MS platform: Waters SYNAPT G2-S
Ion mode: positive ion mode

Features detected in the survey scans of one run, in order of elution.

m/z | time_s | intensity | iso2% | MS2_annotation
190.086 | 120 | 9.9e3 | - |
343.099 | 120 | 8.9e3 | - |
183.113 | 120 | 8.8e3 | - |
211.108 | 120 | 8.4e3 | - |
303.103 | 120 | 7.8e3 | - |
326.132 | 120 | 7.3e3 | - |
278.103 | 120 | 7.1e3 | - |
194.081 | 120 | 6.6e3 | - |
238.107 | 120 | 6.5e3 | - |
197.093 | 120 | 6.5e3 | - |
128.071 | 120 | 6.2e3 | - |
163.040 | 120 | 6.2e3 | - |
289.125 | 120 | 6.0e3 | - |
273.094 | 120 | 6.0e3 | - |
277.117 | 120 | 5.3e3 | - |
236.092 | 120 | 4.6e3 | - |
304.121 | 120 | 4.4e3 | - |
185.081 | 124 | 8.1e4 | - |
288.180 | 124 | 6.6e4 | - |
317.121 | 124 | 6.2e4 | - |
260.059 | 124 | 1.9e4 | - |
403.157 | 124 | 1.1e4 | - |
259.115 | 124 | 1.1e4 | - |
427.193 | 124 | 1.1e4 | - |
227.126 | 124 | 9.6e3 | - |
362.085 | 124 | 9.1e3 | - |
167.082 | 124 | 9.1e3 | - |
149.060 | 124 | 9.0e3 | - |
210.113 | 124 | 8.3e3 | - |
327.141 | 124 | 7.9e3 | - |
241.105 | 124 | 7.6e3 | - |
285.130 | 124 | 7.3e3 | - |
165.055 | 124 | 6.5e3 | - |
154.087 | 124 | 6.1e3 | - |
207.027 | 124 | 5.5e3 | - |
153.055 | 124 | 5.4e3 | - |
252.086 | 124 | 5.1e3 | - |
180.102 | 124 | 5.1e3 | - |
193.049 | 124 | 5.0e3 | - |
195.064 | 124 | 4.7e3 | - |
411.125 | 124 | 4.4e3 | - |
353.154 | 124 | 4.2e3 | - |
395.095 | 129 | 2.2e5 | - |
377.143 | 129 | 1.6e5 | - |
219.063 | 129 | 6.1e4 | - |
318.191 | 129 | 5.0e4 | - |
137.060 | 129 | 2.3e4 | - |
197.129 | 129 | 2.1e4 | - |
263.139 | 129 | 1.8e4 | - |
179.070 | 129 | 1.7e4 | - |
272.093 | 129 | 1.6e4 | - |
263.102 | 129 | 1.4e4 | - |
225.074 | 129 | 1.4e4 | - |
203.082 | 129 | 1.0e4 | - |
229.105 | 129 | 9.0e3 | - |
342.191 | 129 | 8.3e3 | - |
175.087 | 129 | 8.3e3 | - |
197.080 | 129 | 8.2e3 | - |
429.208 | 129 | 7.6e3 | - |
276.125 | 129 | 6.8e3 | - |
181.086 | 129 | 5.3e3 | - |
425.105 | 129 | 5.1e3 | - |
409.110 | 129 | 4.7e3 | - |
192.066 | 129 | 4.4e3 | - |
243.134 | 132 | 5.9e4 | - |
330.191 | 132 | 2.5e4 | - |
397.110 | 132 | 1.9e4 | - |
401.141 | 132 | 1.8e4 | - |
147.045 | 132 | 1.2e4 | - |
340.103 | 132 | 1.1e4 | - |
439.157 | 132 | 1.1e4 | - |
387.161 | 132 | 9.7e3 | - |
207.065 | 132 | 8.6e3 | - |
156.102 | 132 | 8.0e3 | - |
255.102 | 132 | 7.5e3 | - |
133.102 | 132 | 7.1e3 | - |
393.079 | 132 | 6.9e3 | - |
209.116 | 132 | 6.8e3 | - |
235.059 | 132 | 4.8e3 | - |
441.138 | 132 | 4.5e3 | - |
119.049 | 132 | 4.1e3 | - |
105.071 | 132 | 4.1e3 | - |
130.051 | 137 | 1.5e6 | - |
248.092 | 137 | 2.6e5 | - | C13H14NO4+
136.076 | 137 | 2.1e5 | - |
129.066 | 137 | 1.9e5 | - |
247.108 | 137 | 1.5e5 | - |
147.077 | 137 | 1.0e5 | - |
220.097 | 137 | 3.5e4 | - |
284.093 | 137 | 7.6e3 | - |
164.071 | 137 | 7.3e3 | - |
220.061 | 137 | 7.2e3 | - |
202.087 | 137 | 6.6e3 | - |
118.066 | 141 | 2.4e5 | - |
319.127 | 141 | 7.0e4 | - |
145.029 | 141 | 2.3e4 | - |
123.045 | 141 | 1.8e4 | - |
274.069 | 141 | 1.8e4 | - |
267.122 | 141 | 1.4e4 | - |
279.133 | 141 | 9.6e3 | - |
180.066 | 141 | 8.5e3 | - |
225.124 | 141 | 7.0e3 | - |
237.074 | 141 | 7.0e3 | - |
117.034 | 141 | 6.4e3 | - |
467.188 | 141 | 6.3e3 | - |
385.110 | 141 | 5.9e3 | - |
186.055 | 141 | 4.4e3 | - |
276.085 | 141 | 4.1e3 | - |
177.055 | 146 | 4.7e4 | - |
239.089 | 146 | 4.4e4 | - |
425.177 | 146 | 1.5e4 | - |
316.212 | 146 | 1.1e4 | - |
279.084 | 146 | 7.8e3 | - |
158.061 | 146 | 6.8e3 | - |
326.197 | 146 | 6.6e3 | - |
309.143 | 146 | 6.2e3 | - |
263.090 | 146 | 6.0e3 | - |
280.120 | 146 | 5.8e3 | - |
309.132 | 146 | 5.8e3 | - |
371.131 | 146 | 5.7e3 | - |
311.147 | 146 | 5.4e3 | - |
339.105 | 146 | 5.0e3 | - |
441.172 | 146 | 4.8e3 | - |
443.188 | 146 | 4.5e3 | - |
139.076 | 146 | 4.4e3 | - |
302.196 | 149 | 1.5e5 | - |
283.116 | 149 | 5.5e4 | - |
146.061 | 149 | 1.6e4 | - |
391.100 | 149 | 1.4e4 | - |
162.056 | 149 | 8.4e3 | - |
479.152 | 149 | 5.3e3 | - |
469.204 | 149 | 4.2e3 | - |
411.163 | 153 | 1.1e5 | - |
135.045 | 153 | 8.5e4 | - |
225.110 | 153 | 5.8e4 | - |
381.117 | 153 | 3.3e4 | - |
260.186 | 153 | 2.3e4 | - |
235.131 | 153 | 1.8e4 | - |
241.105 | 153 | 1.7e4 | - |
367.136 | 153 | 1.1e4 | - |
269.136 | 153 | 9.3e3 | - |
205.086 | 153 | 9.1e3 | - |
169.123 | 153 | 7.4e3 | - |
265.105 | 153 | 6.9e3 | - |
107.050 | 153 | 6.9e3 | - |
353.083 | 153 | 6.3e3 | - |
249.111 | 153 | 5.5e3 | - |
191.107 | 153 | 4.8e3 | - |
315.138 | 153 | 4.2e3 | - |
374.085 | 158 | 9.7e4 | - |
369.152 | 158 | 5.1e4 | - |
328.212 | 158 | 2.8e4 | - |
130.066 | 158 | 2.8e4 | - |
350.087 | 158 | 1.0e4 | - |
387.126 | 158 | 9.5e3 | - |
471.220 | 158 | 7.4e3 | - |
373.147 | 158 | 6.4e3 | - |
289.112 | 158 | 4.7e3 | - |
149.097 | 158 | 4.1e3 | - |
199.022 | 161 | 3.1e4 | - |
211.145 | 161 | 2.9e4 | - |
451.194 | 161 | 2.2e4 | - |
383.131 | 161 | 2.1e4 | - |
330.227 | 161 | 1.7e4 | - |
425.141 | 161 | 1.6e4 | - |
423.162 | 161 | 1.1e4 | - |
177.128 | 161 | 9.9e3 | - |
176.071 | 161 | 8.9e3 | - |
260.090 | 161 | 8.8e3 | - |
357.116 | 161 | 8.3e3 | - |
429.211 | 161 | 8.2e3 | - |
251.089 | 161 | 5.7e3 | - |
190.087 | 161 | 5.2e3 | - |
365.121 | 161 | 4.8e3 | - |
413.177 | 161 | 4.5e3 | - |
206.080 | 166 | 5.3e3 | - |
193.086 | 166 | 4.8e3 | - |
105.034 | 166 | 4.4e3 | - |
519.220 | 170 | 8.9e4 | - |
344.207 | 170 | 4.2e4 | - |
148.076 | 170 | 3.4e4 | - |
151.076 | 170 | 5.4e3 | - |
123.081 | 170 | 5.3e3 | - |
167.071 | 170 | 5.1e3 | - |
257.150 | 175 | 3.5e5 | - | C12H21N2O4+
279.132 | 175 | 3.4e5 | - | C12H20N2NaO4+
240.123 | 175 | 4.2e4 | - |
130.051 | 175 | 4.0e4 | - |
137.060 | 175 | 2.1e4 | - |
147.078 | 175 | 1.6e4 | - |
129.067 | 175 | 1.5e4 | - |
427.194 | 175 | 1.2e4 | - |
407.095 | 175 | 1.0e4 | - |
359.131 | 175 | 1.0e4 | - |
175.149 | 175 | 9.0e3 | - |
109.065 | 175 | 8.1e3 | - |
262.106 | 175 | 6.4e3 | - |
111.081 | 175 | 6.3e3 | - |
316.212 | 175 | 6.1e3 | - |
307.116 | 175 | 5.6e3 | - |
166.086 | 175 | 5.6e3 | - |
209.080 | 175 | 5.1e3 | - |
281.137 | 175 | 4.6e3 | - |
403.157 | 178 | 4.5e4 | - |
208.095 | 178 | 2.3e4 | - |
399.126 | 178 | 2.2e4 | - |
235.058 | 178 | 1.9e4 | - |
223.095 | 178 | 1.1e4 | - |
207.101 | 178 | 1.1e4 | - |
471.220 | 178 | 8.3e3 | - |
461.105 | 178 | 6.0e3 | - |
197.081 | 178 | 5.3e3 | - |
293.145 | 178 | 4.2e3 | - |
451.193 | 182 | 1.7e4 | - |
239.090 | 182 | 1.5e4 | - |
217.159 | 182 | 1.3e4 | - |
235.170 | 182 | 1.1e4 | - |
300.088 | 182 | 9.0e3 | - |
291.131 | 187 | 2.3e4 | - |
425.141 | 187 | 2.0e4 | - |
209.116 | 187 | 1.2e4 | - |
469.170 | 187 | 7.9e3 | - |
286.108 | 187 | 7.4e3 | - |
225.110 | 187 | 6.9e3 | - |
395.133 | 187 | 5.0e3 | - |
323.157 | 187 | 4.8e3 | - |
265.143 | 187 | 4.5e3 | - |
272.186 | 190 | 1.2e5 | - |
191.071 | 190 | 6.9e4 | - |
330.228 | 190 | 2.2e4 | - |
284.186 | 190 | 2.2e4 | - |
463.157 | 190 | 1.2e4 | - |
269.150 | 190 | 9.5e3 | - |
393.079 | 190 | 8.8e3 | - |
427.157 | 190 | 8.0e3 | - |
311.148 | 190 | 8.0e3 | - |
163.076 | 190 | 6.7e3 | - |
393.115 | 190 | 5.4e3 | - |
192.102 | 190 | 4.9e3 | - |
293.138 | 190 | 4.5e3 | - |
385.146 | 195 | 4.1e4 | - |
387.162 | 195 | 2.5e4 | - |
483.146 | 195 | 1.9e4 | - |
221.079 | 195 | 1.6e4 | - |
331.173 | 195 | 1.2e4 | - |
181.086 | 195 | 1.0e4 | - |
206.082 | 195 | 6.4e3 | - |
188.071 | 195 | 6.1e3 | - |
135.081 | 195 | 6.1e3 | - |
307.115 | 195 | 4.9e3 | - |
153.092 | 195 | 4.7e3 | - |
130.066 | 195 | 4.5e3 | - |
243.062 | 195 | 4.4e3 | - |
346.222 | 199 | 3.1e4 | - |
473.199 | 199 | 1.1e4 | - |
453.209 | 199 | 5.3e3 | - |
287.146 | 199 | 4.2e3 | - |
269.136 | 203 | 1.1e4 | - |
135.045 | 203 | 5.8e3 | - |
449.178 | 203 | 4.7e3 | - |
462.233 | 207 | 2.3e4 | - |
332.243 | 207 | 1.4e4 | - |
411.198 | 207 | 1.1e4 | - |
469.178 | 207 | 5.0e3 | - |
342.227 | 210 | 1.2e5 | - |
345.152 | 210 | 2.3e4 | - |
330.137 | 210 | 1.5e4 | - |
225.110 | 210 | 1.0e4 | - |
304.158 | 210 | 8.7e3 | - |
305.135 | 210 | 7.7e3 | - |
316.212 | 210 | 6.0e3 | - |
367.136 | 210 | 5.8e3 | - |
368.207 | 210 | 4.3e3 | - |
170.061 | 215 | 1.1e6 | - |
115.055 | 215 | 3.7e4 | - |
349.089 | 215 | 1.6e4 | - |
302.196 | 215 | 1.6e4 | - |
471.219 | 215 | 6.9e3 | - |
305.186 | 215 | 4.3e3 | - |
483.147 | 219 | 4.2e4 | 6 |
267.121 | 219 | 1.4e4 | - |
359.131 | 219 | 1.2e4 | - |
307.115 | 219 | 5.9e3 | - |
407.167 | 219 | 5.5e3 | - |
469.203 | 219 | 5.2e3 | - |
383.131 | 224 | 1.1e5 | - |
130.066 | 224 | 2.3e4 | - | C9H8N+
269.090 | 224 | 1.8e4 | - |
207.100 | 224 | 1.0e4 | - |
481.131 | 224 | 9.8e3 | - |
233.117 | 224 | 6.1e3 | - |
131.050 | 227 | 1.5e5 | - | C9H7O+
103.055 | 227 | 8.2e4 | - |
369.152 | 227 | 4.3e4 | - |
449.141 | 227 | 3.6e4 | - |
193.121 | 227 | 1.5e4 | - |
265.105 | 227 | 1.3e4 | - |
313.162 | 227 | 9.7e3 | - |
118.066 | 227 | 8.6e3 | - |
295.188 | 227 | 6.2e3 | - |
251.126 | 227 | 4.7e3 | - |
423.126 | 227 | 4.6e3 | - |
425.143 | 232 | 1.1e4 | - |
397.147 | 232 | 9.9e3 | - |
273.076 | 232 | 7.7e3 | - |
425.177 | 232 | 7.6e3 | - |
191.143 | 232 | 5.8e3 | - |
407.132 | 232 | 5.4e3 | - |
185.115 | 235 | 5.5e3 | - |
269.136 | 235 | 4.5e3 | - |
399.162 | 239 | 4.7e3 | - |
274.201 | 244 | 5.1e4 | - |
227.060 | 244 | 1.2e4 | - |
211.095 | 244 | 1.1e4 | - |
451.194 | 244 | 8.0e3 | - |
233.077 | 244 | 6.6e3 | - |
198.034 | 244 | 5.2e3 | - |
328.212 | 247 | 2.5e4 | - |
161.060 | 247 | 2.2e4 | - |
239.139 | 247 | 1.6e4 | - | C12H19N2O3+
397.147 | 247 | 1.1e4 | - |
133.065 | 247 | 7.5e3 | - |
333.131 | 247 | 6.9e3 | - |
473.198 | 247 | 6.4e3 | - |
221.115 | 247 | 4.7e3 | - |
350.160 | 252 | 7.1e4 | - |
409.147 | 252 | 8.2e3 | - |
369.152 | 256 | 1.8e6 | - | C16H26NaO8+
311.149 | 256 | 1.3e5 | - | C16H23O6+
135.118 | 256 | 3.3e4 | - |
265.144 | 256 | 3.0e4 | - |
193.121 | 256 | 2.5e4 | - |
153.128 | 256 | 2.1e4 | - |
107.086 | 256 | 2.0e4 | - |
303.196 | 256 | 2.0e4 | - |
285.185 | 256 | 1.7e4 | - |
247.133 | 256 | 1.7e4 | - |
193.062 | 256 | 1.7e4 | - |
283.154 | 256 | 1.4e4 | - |
275.128 | 256 | 1.4e4 | - |
391.133 | 256 | 1.0e4 | - |
505.240 | 256 | 8.9e3 | - |
267.120 | 256 | 6.7e3 | - |
105.070 | 256 | 5.8e3 | - |
249.149 | 256 | 5.6e3 | - |
231.138 | 256 | 5.4e3 | - |
118.066 | 256 | 5.3e3 | - |
401.087 | 256 | 5.0e3 | - |
223.132 | 256 | 4.7e3 | - |
409.183 | 256 | 4.6e3 | - |
159.117 | 256 | 4.3e3 | - |
293.147 | 261 | 1.1e6 | 1 |
271.165 | 261 | 4.1e5 | - |
429.173 | 261 | 1.6e5 | - | C18H30NaO10+
130.050 | 261 | 7.4e4 | - |
254.139 | 261 | 5.1e4 | - |
129.067 | 261 | 3.7e4 | - |
130.066 | 261 | 3.3e4 | - |
125.097 | 261 | 2.8e4 | - |
315.129 | 261 | 1.8e4 | - |
253.154 | 261 | 1.1e4 | - |
276.121 | 261 | 1.1e4 | - |
355.172 | 261 | 1.1e4 | - |
253.142 | 261 | 7.4e3 | - |
265.122 | 261 | 6.8e3 | - |
354.227 | 261 | 6.8e3 | - |
445.142 | 261 | 6.6e3 | - |
286.201 | 264 | 1.3e4 | - |
223.073 | 264 | 4.9e3 | - |
328.211 | 268 | 1.8e4 | - |
269.136 | 268 | 1.2e4 | - |
369.151 | 272 | 6.4e5 | - |
311.149 | 272 | 2.9e4 | - |
193.062 | 272 | 2.7e4 | - |
391.133 | 272 | 1.8e4 | - |
184.057 | 272 | 1.2e4 | - |
135.117 | 272 | 1.2e4 | - |
193.121 | 272 | 1.2e4 | - |
265.143 | 272 | 1.1e4 | - |
400.081 | 272 | 1.0e4 | - |
431.122 | 272 | 5.0e3 | - |
330.227 | 281 | 4.5e4 | - |
285.185 | 281 | 1.5e4 | - | C19H25O2+
291.120 | 281 | 4.4e3 | - |
249.073 | 284 | 8.9e3 | - |
452.191 | 289 | 1.1e4 | - |
457.203 | 289 | 5.2e3 | - |
333.131 | 292 | 6.7e3 | - |
371.167 | 292 | 5.4e3 | - |
203.107 | 292 | 5.3e3 | - |
537.230 | 292 | 4.2e3 | - |
286.202 | 296 | 3.2e6 | - | C15H28NO4+
267.120 | 296 | 4.2e4 | - |
303.086 | 296 | 3.6e4 | - |
249.110 | 296 | 1.7e4 | - |
308.183 | 296 | 1.6e4 | - |
501.099 | 296 | 1.0e4 | - |
385.146 | 296 | 6.7e3 | - |
209.117 | 296 | 4.5e3 | - |
125.097 | 296 | 4.2e3 | - |
